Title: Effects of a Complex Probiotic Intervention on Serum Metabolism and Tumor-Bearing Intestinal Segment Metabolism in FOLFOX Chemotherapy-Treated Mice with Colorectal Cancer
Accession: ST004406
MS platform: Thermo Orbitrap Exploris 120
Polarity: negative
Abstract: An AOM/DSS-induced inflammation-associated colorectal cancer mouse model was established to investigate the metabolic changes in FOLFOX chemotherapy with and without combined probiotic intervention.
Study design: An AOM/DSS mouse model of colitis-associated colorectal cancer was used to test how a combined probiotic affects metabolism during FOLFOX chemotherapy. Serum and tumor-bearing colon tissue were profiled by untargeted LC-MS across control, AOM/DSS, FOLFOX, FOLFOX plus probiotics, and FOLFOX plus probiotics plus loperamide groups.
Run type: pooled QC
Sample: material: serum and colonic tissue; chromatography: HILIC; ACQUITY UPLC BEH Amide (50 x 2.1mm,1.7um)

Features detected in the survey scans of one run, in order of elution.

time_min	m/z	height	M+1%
0.48	449.149	1.3e6	-
0.48	864.506	1.2e6	49
0.48	836.476	1.2e6	48
0.48	273.974	8.4e5	-
0.48	178.843	8.4e5	-
0.48	271.976	7.7e5	-
0.48	162.840	7.6e5	-
0.48	840.490	6.7e5	43
0.48	174.055	6.6e5	-
0.48	180.841	6.5e5	-
0.48	890.505	6.4e5	-
0.48	987.638	6.1e5	51
0.48	959.608	5.8e5	60
0.48	862.480	5.5e5	-
0.48	395.161	5.5e5	-
0.48	196.800	5.1e5	-
0.48	224.032	5.1e5	-
0.48	303.957	5.1e5	-
0.48	904.613	4.8e5	-
0.48	884.478	4.7e5	48
0.48	725.554	4.7e5	-
0.48	284.053	4.6e5	-
0.48	551.302	4.1e5	-
0.48	141.091	3.8e5	-
0.48	888.505	3.5e5	-
0.48	961.621	3.4e5	-
0.48	153.018	3.2e5	-
0.48	431.142	2.8e5	-
0.48	433.140	2.6e5	-
0.48	863.626	2.5e5	-
0.48	1007.607	2.4e5	-
0.48	785.491	1.9e5	-
0.48	71.050	1.7e5	-
0.49	455.314	2.0e6	36
0.49	243.043	1.3e6	-
0.49	129.091	1.0e6	-
0.49	529.424	6.8e5	31
0.49	197.042	4.5e5	-
0.49	159.064	4.4e5	-
0.49	403.187	3.7e5	-
0.49	163.895	3.3e5	-
0.49	870.675	2.8e5	-
0.49	167.060	2.7e5	-
0.49	1011.639	2.4e5	-
0.49	339.198	2.2e5	-
0.51	815.527	1.6e6	-
0.51	210.007	1.4e6	-
0.51	443.142	1.3e6	-
0.51	445.140	1.2e6	-
0.51	125.035	1.1e6	-
0.51	363.216	8.8e5	-
0.51	172.957	6.8e5	-
0.51	140.986	5.1e5	-
0.51	900.632	3.0e5	-
0.51	380.096	1.7e5	-
0.52	189.003	1.1e6	-
0.52	871.687	1.0e6	51
0.52	496.271	8.8e5	31
0.52	207.050	8.3e5	-
0.52	256.965	7.3e5	-
0.52	473.361	6.7e5	43
0.52	331.059	5.1e5	-
0.52	789.609	4.7e5	-
0.52	425.253	3.9e5	-
0.52	226.955	3.7e5	-
0.52	208.064	3.2e5	-
0.52	222.764	2.3e5	-
0.53	847.578	7.7e5	-
0.53	258.963	7.5e5	-
0.53	156.990	6.6e5	-
0.53	869.672	4.6e5	-
0.53	573.450	4.3e5	38
0.53	145.036	4.0e5	-
0.53	342.173	3.2e5	-
0.53	178.050	2.7e5	-
0.53	224.762	2.0e5	-
0.53	429.283	1.9e5	-
0.53	235.972	1.6e5	-
0.54	217.002	9.5e5	-
0.54	531.298	7.8e5	25
0.54	295.153	4.8e5	-
0.54	846.577	4.7e5	-
0.54	146.965	3.6e5	-
0.54	227.164	3.6e5	-
0.54	759.562	3.1e5	-
0.54	201.024	2.8e5	-
0.54	902.546	2.4e5	-
0.54	127.039	2.3e5	-
0.54	182.012	2.2e5	-
0.54	641.088	1.8e5	-
0.55	147.029	1.2e6	-
0.55	164.034	1.1e6	-
0.55	880.645	9.7e5	-
0.55	211.071	8.6e5	-
0.55	974.603	7.3e5	-
0.55	882.658	6.4e5	-
0.55	912.505	4.3e5	-
0.55	497.165	4.1e5	-
0.55	914.505	3.7e5	-
0.55	255.046	3.0e5	-
0.55	175.097	2.6e5	-
0.56	850.594	1.9e6	49
0.56	945.610	1.5e6	-
0.56	99.290	1.3e6	-
0.56	98.954	1.1e6	-
0.56	882.614	1.1e6	60
0.56	255.086	1.1e6	-
0.56	180.033	1.0e6	-
0.56	921.606	9.3e5	-
0.56	109.040	8.1e5	-
0.56	327.107	7.9e5	-
0.56	829.592	6.0e5	-
0.56	293.086	5.1e5	-
0.56	257.076	4.0e5	-
0.56	958.643	3.8e5	-
0.56	423.346	2.6e5	-
0.56	221.065	2.2e5	-
0.56	1008.612	1.9e5	-
0.57	96.623	1.6e6	-
0.57	353.231	1.3e6	29
0.57	800.555	1.1e6	55
0.57	96.288	1.1e6	-
0.57	249.075	9.7e5	-
0.57	832.617	6.6e5	-
0.57	943.596	5.0e5	-
0.57	307.201	4.4e5	-
0.57	788.557	4.3e5	-
0.57	365.180	4.1e5	-
0.57	431.190	3.7e5	-
0.57	946.569	3.7e5	-
0.57	80.965	3.4e5	-
0.57	347.184	2.4e5	-
0.57	241.143	2.3e5	-
0.58	770.509	1.5e6	53
0.58	862.555	1.5e6	54
0.58	826.594	1.5e6	56
0.58	760.524	1.4e6	61
0.58	86.060	1.2e6	-
0.58	577.481	1.2e6	44
0.58	928.586	1.1e6	64
0.58	83.394	1.0e6	-
0.58	365.195	1.0e6	-
0.58	924.554	6.4e5	-
0.58	86.172	6.4e5	-
0.58	579.496	6.1e5	-
0.58	810.505	5.9e5	68
0.58	956.621	5.7e5	-
0.58	952.588	5.7e5	-
0.58	537.413	5.0e5	-
0.58	926.569	4.7e5	-
0.58	83.505	4.5e5	-
0.58	605.403	4.3e5	-
0.58	994.561	4.0e5	-
0.58	86.508	3.9e5	-
0.58	520.406	3.9e5	-
0.58	147.065	3.3e5	-
0.58	233.153	2.6e5	-
0.59	93.509	2.0e6	-
0.59	786.504	1.6e6	54
0.59	82.946	1.3e6	-
0.59	575.465	1.3e6	41
0.59	736.524	1.2e6	48
0.59	856.600	9.3e5	-
0.59	80.279	8.0e5	-
0.59	732.493	7.8e5	56
0.59	154.947	7.8e5	-
0.59	535.398	7.7e5	38
0.59	201.112	7.5e5	-
0.59	265.107	7.4e5	-
0.59	744.494	7.0e5	-
0.59	83.057	5.9e5	-
0.59	83.170	5.8e5	-
0.59	86.284	5.7e5	-
0.59	529.329	5.6e5	-
0.59	194.048	5.4e5	-
0.59	262.143	4.4e5	-
0.59	267.071	3.3e5	-
0.61	93.957	1.8e6	-
0.61	301.102	1.8e6	-
0.61	93.733	9.7e5	-
0.61	720.494	8.7e5	-
0.61	339.107	5.2e5	-
0.61	145.086	4.2e5	-
0.61	734.509	4.1e5	-
0.61	708.493	4.0e5	-
0.61	97.040	2.7e5	-
0.62	828.571	7.9e5	-
0.62	900.553	6.3e5	-
0.62	343.102	4.8e5	-
0.62	551.465	4.0e5	-
0.63	90.954	2.0e6	-
0.63	91.066	1.0e6	-
0.63	799.557	8.9e5	-
0.63	247.071	3.6e5	-
0.64	782.598	1.7e6	45
0.64	241.071	1.5e6	32
0.64	803.561	1.3e6	-
0.64	712.525	9.0e5	-
0.64	240.159	7.5e5	-
0.64	770.565	6.6e5	-
